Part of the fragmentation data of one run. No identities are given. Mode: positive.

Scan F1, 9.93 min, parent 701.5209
               MZ RelativeIntensity
===================================
           95.087                10
          109.103                 7
          123.120                 6
          155.011                 8
          183.048                 8
          247.242                 6
          263.242                22
          265.257                14
          313.281                 7
          337.279                10
          339.296                15
          563.514                 8
          575.513                75
          576.517                34
          577.513                 7
          600.518                15
          601.527               100
          602.534                45
          603.542                50
          604.549                18
          698.463                15
          698.962                11

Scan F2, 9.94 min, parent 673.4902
               MZ RelativeIntensity
===================================
           81.070                 5
           97.103                 4
          109.103                 6
          123.118                 4
          137.128                 3
          155.012                10
          239.241                12
          245.230                 5
          263.240                10
          264.243                 3
          313.278                13
          314.284                 4
          337.276                 6
          393.246                 3
          573.486                 3
          575.514               100
          576.515                55
          577.523                25
          578.528                 7
          671.495                 3

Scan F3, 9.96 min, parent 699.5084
               MZ RelativeIntensity
===================================
           95.086                 8
          109.104                 7
          123.118                 7
          135.120                 8
          149.134                10
          155.012                11
          245.228                 7
          247.247                 9
          263.241                21
          265.259                13
          337.280                18
          339.296                21
          575.515                62
          576.516                33
          577.526                 9
          598.499                12
          599.511                37
          600.514                20
          601.529               100
          602.533                45
          603.543                38
          604.549                11

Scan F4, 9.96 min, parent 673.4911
               MZ RelativeIntensity
===================================
           95.089                 6
          109.102                 6
          123.118                 4
          135.119                 3
          137.134                 3
          147.118                 3
          151.153                 3
          155.012                 8
          184.077                 4
          239.242                10
          245.227                 3
          263.240                10
          264.241                 4
          282.016                 3
          313.279                11
          314.283                 3
          337.277                 4
          393.244                 3
          575.513               100
          576.517                47
          577.520                21
          578.530                 5

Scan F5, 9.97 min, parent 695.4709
               MZ RelativeIntensity
===================================
           95.086                 5
          109.102                 8
          120.967                 8
          121.104                 4
          123.117                 5
          135.122                 5
          137.134                 6
          155.011                 7
          263.242                17
          265.257                 7
          337.278                11
          339.296                11
          575.514                28
          576.516                11
          577.529                 9
          597.494                23
          598.501                13
          599.511                43
          600.517                16
          601.530               100
          602.533                20
          695.474                18

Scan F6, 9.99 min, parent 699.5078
               MZ RelativeIntensity
===================================
           95.088                10
          109.103                 9
          121.103                 6
          123.118                 6
          135.118                 6
          149.134                 6
          155.014                 9
          163.150                 6
          245.229                 7
          263.240                15
          265.257                11
          337.280                18
          339.294                12
          575.514                44
          576.517                21
          598.501                 7
          599.514                35
          600.518                13
          601.529               100
          602.533                51
          603.543                27
          604.549                10

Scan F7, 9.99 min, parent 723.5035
               MZ RelativeIntensity
===================================
           95.088                 4
          109.101                 4
          120.968                 7
          123.118                 4
          149.000                19
          183.047                 7
          263.240                 8
          265.255                 7
          337.278                 5
          339.294                 6
          575.512                 7
          597.493                11
          598.495                 4
          599.510                 5
          601.530               100
          602.532                32
          603.542                 8
          623.512                25
          624.516                11
          625.521                 8
          721.490                14
          723.505                17

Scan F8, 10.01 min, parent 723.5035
               MZ RelativeIntensity
===================================
           95.087                 4
          120.968                 7
          121.102                 5
          135.117                 4
          148.998                18
          183.044                 5
          263.240                 8
          265.254                 7
          337.278                 6
          339.295                 6
          575.512                 7
          597.495                16
          598.497                 5
          599.505                 4
          601.529               100
          602.531                27
          603.544                 5
          623.509                28
          624.515                13
          625.522                 5
          721.491                16
          723.505                21

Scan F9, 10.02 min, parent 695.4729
               MZ RelativeIntensity
===================================
           81.072                 6
           95.088                 6
          109.100                 5
          120.966                 8
          135.118                 7
          137.134                 5
          149.132                 7
          155.013                 6
          263.241                15
          265.256                 8
          337.280                 9
          339.294                 9
          575.511                37
          576.511                11
          577.517                 8
          597.495                28
          598.498                10
          599.512                39
          600.510                13
          601.529               100
          602.533                28
          695.470                13

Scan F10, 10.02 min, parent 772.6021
               MZ RelativeIntensity
===================================
          184.076               100
          185.080                 5
          337.281                 3
          339.294                 4
          575.517                 3
          599.511                 4
          601.529                11
          602.531                 5
          770.586                 5
          772.596                 5

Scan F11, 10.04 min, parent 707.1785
               MZ RelativeIntensity
===================================
          223.067                12
          224.063                 3
          225.061                 6
          285.011                 4
          286.019                 4
          287.013                 5
          299.067                 9
          300.064                 6
          301.063                 8
          355.075                11
          356.074                13
          357.075                16
          358.073                 4
          359.035                 8
          360.034                 5
          361.035                 9
          372.107                 3
          373.102                 5
          431.093                 6
          563.507                 6
          564.513                 4
          707.180               100

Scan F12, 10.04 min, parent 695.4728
               MZ RelativeIntensity
===================================
           95.088                 6
          109.103                 4
          120.967                11
          123.119                 4
          137.136                 4
          155.013                 9
          245.228                 4
          263.238                13
          265.255                 7
          319.266                 4
          337.280                10
          339.295                15
          575.512                30
          576.516                13
          577.528                 9
          597.495                26
          598.497                14
          599.513                29
          600.516                11
          601.528               100
          602.533                28
          695.473                14

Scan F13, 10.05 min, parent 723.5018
               MZ RelativeIntensity
===================================
           95.087                 4
          109.100                 4
          120.967                11
          135.119                 7
          148.999                18
          183.044                 5
          263.242                 7
          265.258                 8
          337.277                 6
          339.296                 6
          575.512                 8
          597.495                11
          598.494                 5
          599.507                 5
          601.528               100
          602.533                34
          603.539                 7
          623.509                32
          624.512                16
          625.521                 9
          721.489                22
          723.504                18

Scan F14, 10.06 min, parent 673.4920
               MZ RelativeIntensity
===================================
           81.071                 2
           93.071                 2
           95.087                 5
          109.102                 5
          110.104                 2
          121.102                 3
          123.118                 3
          137.134                 2
          151.150                 3
          155.012                10
          161.133                 3
          173.024                 2
          239.238                 6
          263.241                 8
          264.242                 3
          313.277                 9
          314.281                 3
          337.279                 6
          575.511               100
          576.517                49
          577.521                13
          578.534                 3

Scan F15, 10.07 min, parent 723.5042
               MZ RelativeIntensity
===================================
           81.071                 3
           95.087                 5
          120.967                10
          135.117                 4
          148.999                16
          183.044                 5
          263.241                 7
          265.257                 5
          337.277                 5
          339.294                 5
          575.511                 7
          597.495                 9
          598.496                 5
          599.514                 5
          601.528               100
          602.531                32
          603.537                 6
          623.511                35
          624.513                14
          625.520                 7
          721.489                18
          723.500                17

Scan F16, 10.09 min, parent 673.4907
               MZ RelativeIntensity
===================================
           81.072                 4
           83.087                 2
           85.103                 3
           95.086                 8
           97.102                 2
          109.101                 7
          121.102                 3
          123.118                 4
          137.135                 4
          147.119                 2
          155.013                10
          163.147                 2
          239.241                 6
          245.229                 5
          263.239                11
          313.279                 9
          314.280                 2
          337.277                 5
          575.511               100
          576.514                53
          577.523                13
          578.537                 4

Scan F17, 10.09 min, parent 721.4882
               MZ RelativeIntensity
===================================
          120.966                28
          148.999                38
          265.256                13
          575.511                29
          576.514                19
          577.519                35
          578.529                13
          597.494                22
          598.501                 9
          599.516                21
          601.528               100
          602.531                37
          603.540                29
          604.535                 8
          621.495                16
          622.498                 7
          623.510                90
          624.513                46
          625.522                19
          626.525                 7
          719.473                12
          721.489                61

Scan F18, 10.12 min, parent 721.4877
               MZ RelativeIntensity
===================================
          109.104                 9
          120.968                32
          123.118                13
          148.999                54
          265.253                 9
          575.514                34
          576.510                17
          577.529                31
          578.534                10
          597.496                31
          598.499                11
          599.512                21
          600.515                10
          601.528               100
          602.531                45
          603.539                22
          621.489                14
          623.509                90
          624.514                46
          625.521                17
          719.475                12
          721.490                51

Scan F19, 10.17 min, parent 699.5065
               MZ RelativeIntensity
===================================
           81.071                 4
           95.087                 6
          109.102                 8
          121.102                 5
          123.119                 6
          135.118                 6
          137.134                 5
          155.013                 8
          263.241                16
          265.255                11
          337.278                10
          339.293                13
          575.512                24
          576.513                19
          577.524                 5
          598.497                 7
          599.511                15
          600.514                 5
          601.527               100
          602.532                47
          603.540                20
          604.545                 6

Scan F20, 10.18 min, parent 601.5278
               MZ RelativeIntensity
===================================
           81.069                 6
           93.070                 7
           95.086                11
          109.103                 6
          111.117                 6
          121.103                14
          123.117                10
          135.119                 8
          137.133                 9
          149.138                 8
          151.150                 6
          161.133                 8
          163.150                 6
          167.144                 6
          175.149                 5
          245.223                 5
          247.247                 6
          263.243                 7
          265.257                 8
          348.293                16
          599.508                 5
          601.527               100

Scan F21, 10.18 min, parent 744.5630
               MZ RelativeIntensity
===================================
          125.000                 4
          135.117                 4
          148.999                33
          184.076                56
          263.242                 5
          265.256                 7
          306.283                18
          307.286                 6
          308.299                40
          309.301                 6
          337.278                 8
          339.295                 6
          461.213                 4
          467.265                 5
          575.512                11
          600.512                 4
          601.528               100
          602.532                34
          603.542                19
          604.549                 5
          623.509                29
          744.565                 5

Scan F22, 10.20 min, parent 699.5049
               MZ RelativeIntensity
===================================
           81.071                 6
           95.088                 6
          109.103                 8
          121.102                 6
          123.117                 5
          135.119                 5
          151.149                 4
          155.012                 7
          263.241                17
          265.256                11
          337.280                10
          339.293                12
          575.512                21
          576.515                15
          577.521                 4
          598.495                 7
          599.512                10
          600.518                 5
          601.528               100
          602.532                50
          603.539                19
          604.549                 5

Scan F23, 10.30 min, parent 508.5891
               MZ RelativeIntensity
===================================
          270.318                 5
          506.535                12
          506.567                12
          508.586               100

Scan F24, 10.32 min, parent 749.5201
               MZ RelativeIntensity
===================================
          109.102                 3
          135.119                 3
          148.999               100
          167.008                 3
          184.075                14
          467.261                 7
          468.262                 3
          469.272                 7
          485.265                 3
          575.510                 9
          576.519                 3
          601.524                28
          602.530                10
          603.531                 4
          621.497                 3
          623.510                64
          624.513                26
          625.515                 5
          641.520                 3
          746.480                 3
          747.492                 6
          749.520                79

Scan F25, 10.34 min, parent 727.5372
               MZ RelativeIntensity
===================================
           95.087                 7
          109.102                 5
          121.103                 4
          148.997                 7
          183.043                 9
          184.076                10
          245.229                 3
          247.245                 4
          263.240                 9
          265.254                10
          337.279                11
          339.291                 8
          576.517                 3
          589.524                 8
          598.500                 4
          599.512                 6
          600.519                 3
          601.527               100
          602.530                45
          603.531                 9
          724.507                 7
          725.512                 3

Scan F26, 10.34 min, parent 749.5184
               MZ RelativeIntensity
===================================
           95.087                 3
          135.119                 3
          148.999               100
          150.004                 3
          167.008                 5
          184.076                12
          263.242                 4
          467.259                 8
          469.276                13
          575.513                 8
          576.511                 6
          601.528                27
          602.532                17
          603.535                 4
          604.544                 3
          621.487                 3
          623.510                56
          624.516                29
          625.517                 4
          641.517                 5
          747.505                 5
          749.519                67

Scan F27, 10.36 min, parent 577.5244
               MZ RelativeIntensity
===================================
           81.068                 8
           83.085                 8
           85.100                 7
           93.070                 8
           95.087                13
           97.103                10
          107.087                11
          109.102                13
          121.100                10
          123.118                12
          135.117                 8
          149.137                 8
          239.241                11
          263.242                 6
          265.255                11
          516.555                 8
          575.392                 7
          575.438                 6
          575.511                57
          577.526               100

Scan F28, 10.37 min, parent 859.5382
               MZ RelativeIntensity
===================================
          265.012                 2
          283.021               100
          284.025                 7
          285.026                 2
          577.525                17
          578.529                 8
          579.531                 3
          599.510                 4
          601.525                 4
          859.541                23

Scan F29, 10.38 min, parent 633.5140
               MZ RelativeIntensity
===================================
          124.039                 5
          348.297                40
          349.297                15
          355.288                11
          405.309                 5
          523.478                11
          633.515               100

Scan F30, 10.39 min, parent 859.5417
               MZ RelativeIntensity
===================================
          265.011                 3
          283.022               100
          284.025                 7
          577.527                18
          578.528                 8
          579.530                 3
          599.511                 3
          601.526                 2
          859.542                22

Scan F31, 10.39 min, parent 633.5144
               MZ RelativeIntensity
===================================
          121.053                 4
          348.294                32
          349.238                 4
          349.295                10
          355.286                11
          383.321                 5
          405.304                 9
          523.474                10
          524.482                 7
          545.461                 8
          633.515               100

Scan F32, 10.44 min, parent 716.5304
               MZ RelativeIntensity
===================================
           95.087                 8
           97.103                 6
          109.102                11
          120.967                15
          163.148                 6
          263.239                17
          306.281                14
          307.284                 6
          313.278                 7
          337.274                 7
          339.287                 9
          575.511                77
          576.512                40
          577.523                19
          578.534                11
          599.520                11
          601.528               100
          602.532                25
          603.545                13
          604.540                 7
          621.491                13
          623.507                54

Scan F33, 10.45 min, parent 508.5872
               MZ RelativeIntensity
===================================
          506.539                19
          508.587               100

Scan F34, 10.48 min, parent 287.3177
               MZ RelativeIntensity
===================================
          115.055                23
          135.046                30
          143.049                15
          144.056                 6
          151.099                 6
          171.044                18
          173.059                 6
          201.056               100
          202.061                16
          285.338                 4

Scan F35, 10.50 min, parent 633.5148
               MZ RelativeIntensity
===================================
           95.088                 2
          211.197                 2
          239.243                 3
          327.255                 2
          348.291                 6
          349.303                 2
          355.290                12
          356.292                 3
          377.272                 5
          383.319                 8
          384.328                 4
          405.303                 6
          523.479                10
          524.479                 6
          545.461                 6
          546.468                 4
          633.513               100

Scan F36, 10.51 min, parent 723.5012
               MZ RelativeIntensity
===================================
           95.088                 5
          109.102                 4
          120.966                 7
          121.102                 5
          148.998                17
          183.045                 5
          263.238                 6
          265.254                 5
          337.281                 4
          339.293                 7
          575.513                 8
          597.490                 9
          598.497                 7
          599.507                 5
          601.526               100
          602.530                34
          603.544                 6
          623.510                32
          624.511                11
          625.517                 6
          721.487                19
          723.499                14

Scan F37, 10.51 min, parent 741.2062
               MZ RelativeIntensity
===================================
          149.045                37
          167.056                35
          184.074                35
          221.085                15
          225.045                23
          239.098                35
          281.052                22
          299.066               100
          300.065                24
          301.062                19
          308.299                18
          344.981                19
          355.073                27
          359.033                54
          360.035                23
          415.041                23
          416.040                12
          417.038                13
          599.513                14
          601.527                61
          602.528                24
          603.540                15

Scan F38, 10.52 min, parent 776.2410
               MZ RelativeIntensity
===================================
          184.075               100
          185.077                10
          195.005                12
          223.066                32
          225.044                13
          281.055                12
          285.011                20
          297.084                10
          299.065                42
          300.065                11
          355.074                77
          356.075                40
          357.073                20
          359.031                41
          360.028                14
          371.105                23
          372.106                16
          429.095                25
          445.129                10
          601.525                32
          602.529                29
          603.532                10

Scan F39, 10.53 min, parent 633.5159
               MZ RelativeIntensity
===================================
           85.105                 2
           96.094                 2
          211.207                 4
          212.211                 2
          327.258                 2
          355.289                11
          356.291                 4
          377.269                10
          383.321                 8
          384.333                 3
          405.304                 8
          523.478                12
          524.479                 7
          525.477                 2
          545.465                 4
          546.459                 2
          633.515               100

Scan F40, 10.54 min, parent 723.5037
               MZ RelativeIntensity
===================================
           95.087                 4
          120.968                 8
          121.101                 5
          148.999                17
          149.133                 4
          183.043                 6
          263.241                 6
          265.255                 7
          337.279                 6
          339.294                 6
          575.510                 6
          597.495                10
          598.495                 4
          599.510                 5
          601.526               100
          602.530                32
          603.537                 6
          623.509                23
          624.512                14
          625.518                 5
          721.487                13
          723.502                18

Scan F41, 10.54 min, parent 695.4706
               MZ RelativeIntensity
===================================
           95.084                 5
          109.103                 6
          121.102                 5
          151.148                 6
          155.012                 6
          239.237                 5
          245.230                 6
          263.239                15
          265.254                 9
          337.276                11
          339.296                 9
          355.289                 6
          575.508                30
          576.514                10
          577.524                 7
          597.493                35
          598.495                13
          599.507                16
          600.514                 8
          601.527               100
          602.528                26
          695.474                15

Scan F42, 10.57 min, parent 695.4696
               MZ RelativeIntensity
===================================
           95.086                 7
          109.103                 6
          120.967                 8
          121.102                 7
          123.119                 5
          155.014                 7
          245.229                 7
          263.241                14
          265.255                 9
          337.277                11
          339.298                 8
          355.287                 5
          575.511                30
          576.512                15
          577.526                 8
          597.493                24
          598.495                13
          599.505                15
          601.525               100
          602.529                25
          676.670                 6
          695.473                12

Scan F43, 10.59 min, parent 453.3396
               MZ RelativeIntensity
===================================
          184.138                 3
          187.038               100
          188.042                 9
          453.337                14

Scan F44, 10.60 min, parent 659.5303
               MZ RelativeIntensity
===================================
          121.056                 3
          124.040                 4
          126.054                 3
          138.057                 8
          355.288                12
          356.288                 2
          376.326                83
          377.277                 7
          377.329                23
          378.333                 3
          381.302                 2
          409.341                 3
          431.318                 3
          549.490                11
          550.494                 4
          551.498                 2
          571.480                 5
          572.477                 4
          659.530               100

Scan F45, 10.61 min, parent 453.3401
               MZ RelativeIntensity
===================================
          187.038               100
          188.042                16
          205.050                 4
          453.337                12

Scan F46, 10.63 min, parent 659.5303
               MZ RelativeIntensity
===================================
          121.055                 3
          126.057                 5
          138.054                 6
          265.250                 2
          355.292                 7
          356.290                 3
          359.322                 2
          376.271                 3
          376.327                77
          377.275                 5
          377.330                27
          378.267                 3
          378.333                 5
          381.301                 2
          383.320                 2
          403.293                 2
          409.337                 5
          431.318                 5
          549.501                11
          550.502                 5
          571.487                 5
          659.531               100

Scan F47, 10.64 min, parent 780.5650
               MZ RelativeIntensity
===================================
           86.098                 3
          125.001                 2
          146.983                36
          184.075               100
          185.080                 4
          575.510                11
          576.514                 5
          597.493                24
          598.497                11
          599.496                 3
          721.488                23
          722.490                11
          723.492                 3
          780.562                35

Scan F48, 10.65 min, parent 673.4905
               MZ RelativeIntensity
===================================
           79.055                 5
           95.086                11
          123.116                 7
          155.011                12
          239.241                16
          263.239                 8
          313.276                16
          314.282                 8
          337.277                 6
          355.292                14
          523.483                 6
          575.511               100
          576.515                45
          577.517                18

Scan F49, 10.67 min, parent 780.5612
               MZ RelativeIntensity
===================================
           86.098                 3
          124.999                 3
          146.983                45
          184.075               100
          185.078                 4
          465.245                 3
          575.511                17
          576.515                 8
          597.493                33
          598.496                13
          599.499                 3
          721.487                35
          722.491                13
          723.491                 3
          780.562                51

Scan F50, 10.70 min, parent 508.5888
               MZ RelativeIntensity
===================================
          506.531                20
          508.590               100

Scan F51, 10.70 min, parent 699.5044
               MZ RelativeIntensity
===================================
           81.072                 9
           95.087                11
          109.103                 8
          155.014                 7
          183.038                 5
          239.239                 5
          245.226                 6
          263.240                12
          265.254                15
          313.280                 5
          337.283                 9
          339.291                11
          355.285                 5
          549.489                 5
          575.511                41
          576.513                25
          577.520                12
          599.510                16
          601.526               100
          602.530                41
          603.538                27
          604.549                 9

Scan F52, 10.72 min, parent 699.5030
               MZ RelativeIntensity
===================================
          109.102                 7
          121.104                 4
          123.120                 4
          135.120                 5
          155.013                 9
          163.149                 4
          263.240                11
          265.256                10
          313.282                 4
          337.275                 9
          339.294                 9
          355.289                 6
          575.511                43
          576.513                21
          577.522                 8
          598.500                 5
          599.508                10
          600.516                 7
          601.528               100
          602.529                43
          603.539                29
          604.549                12

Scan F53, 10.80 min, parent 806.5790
               MZ RelativeIntensity
===================================
           86.099                 7
          146.983               100
          164.995                10
          184.075                23
          265.258                 7
          465.246                 5
          467.266                 4
          577.537                 5
          601.530                35
          602.526                15
          603.538                 7
          623.511                65
          624.509                30
          625.515                15
          745.497                 5
          746.492                 6
          747.504                62
          748.511                32
          749.512                 9
          803.714                 4
          804.564                 7
          806.576                89

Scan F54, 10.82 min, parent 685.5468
               MZ RelativeIntensity
===================================
          381.304                 6
          383.314                 5
          407.321                 8
          575.509                11
          576.511                 5
          597.488                 4
          619.535                 7
          683.444                 6
          685.547               100

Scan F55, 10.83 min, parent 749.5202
               MZ RelativeIntensity
===================================
          121.104                 5
          123.118                 4
          148.999                79
          167.005                 8
          184.077                10
          263.240                 5
          265.257                 7
          313.281                 5
          467.257                 9
          469.278                 7
          575.514                18
          576.517                11
          577.526                32
          578.528                16
          601.527                23
          602.531                10
          621.496                 5
          623.509                61
          624.513                32
          747.508                 5
          747.631                 6
          749.518               100

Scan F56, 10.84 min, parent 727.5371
               MZ RelativeIntensity
===================================
           95.088                 6
          109.102                 5
          123.117                 4
          135.117                 4
          148.998                13
          183.045                 9
          184.076                36
          263.242                 6
          265.256                11
          337.276                11
          339.294                 8
          576.512                 4
          598.493                10
          599.500                 7
          600.519                 6
          601.526               100
          602.528                42
          603.536                 9
          604.539                 4
          685.439                 5
          724.505                18
          725.513                 5

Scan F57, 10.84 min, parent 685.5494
               MZ RelativeIntensity
===================================
          383.325                 4
          384.322                 4
          405.302                 5
          407.314                 7
          408.314                 6
          575.505                 8
          576.522                 5
          597.497                 4
          619.538                 5
          685.546               100

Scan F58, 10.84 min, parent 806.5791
               MZ RelativeIntensity
===================================
           86.099                 5
          146.983                95
          164.994                 5
          184.076                12
          247.241                 4
          263.239                 6
          448.418                 4
          467.260                 4
          577.525                 4
          601.530                47
          602.524                12
          603.529                 5
          621.490                 4
          623.510                76
          624.511                32
          625.518                 8
          747.503                76
          748.509                31
          749.514                 8
          803.687                 4
          804.565                 6
          806.578               100

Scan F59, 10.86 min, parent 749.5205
               MZ RelativeIntensity
===================================
          109.102                 5
          135.118                 5
          148.998               100
          167.009                 6
          184.075                 9
          239.237                 6
          263.241                 5
          313.277                 4
          467.260                 7
          469.274                12
          575.515                19
          576.515                 6
          577.530                28
          578.528                 8
          601.523                28
          602.528                14
          623.508                73
          624.513                28
          625.517                 8
          641.522                 5
          747.501                 8
          749.519                86

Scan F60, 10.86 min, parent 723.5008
               MZ RelativeIntensity
===================================
           95.087                13
          120.967                10
          135.116                 9
          148.999                51
          183.040                 7
          184.076                 7
          263.239                 8
          265.250                 7
          337.280                11
          339.292                 8
          575.502                16
          576.508                12
          597.495                28
          598.503                12
          599.515                10
          600.514                 7
          601.528               100
          602.531                34
          623.508                26
          624.515                13
          721.481                23
          723.502                45

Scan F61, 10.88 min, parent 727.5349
               MZ RelativeIntensity
===================================
           95.086                 6
          109.101                 4
          121.103                 5
          125.099                 4
          135.116                 6
          148.999                18
          149.132                 4
          183.043                11
          184.075                38
          263.241                 6
          265.259                 9
          337.279                10
          339.294                12
          576.513                 6
          598.497                11
          599.509                14
          601.528               100
          602.528                42
          603.535                10
          685.447                 7
          724.510                11
          725.509                 4

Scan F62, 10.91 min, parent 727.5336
               MZ RelativeIntensity
===================================
           95.087                 9
          109.101                 5
          123.117                 5
          148.998                11
          183.044                10
          184.076                35
          263.239                 8
          265.253                 5
          337.277                 8
          339.295                 6
          576.517                 7
          598.496                 7
          599.510                10
          600.516                 4
          601.526               100
          602.528                33
          603.531                 8
          604.528                 4
          647.430                 9
          685.444                 6
          724.503                13
          725.506                 7

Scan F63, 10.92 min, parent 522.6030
               MZ RelativeIntensity
===================================
          270.322                 3
          520.585                15
          522.604               100

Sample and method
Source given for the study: food metagenome
Mass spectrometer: maXis
Food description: potato puree
Material: White_potato_from_fresh_mashed_made_with_milk
Method: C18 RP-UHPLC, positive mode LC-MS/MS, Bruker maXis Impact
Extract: ethanol
Project: GFOP - Food - Plate22 grain complex
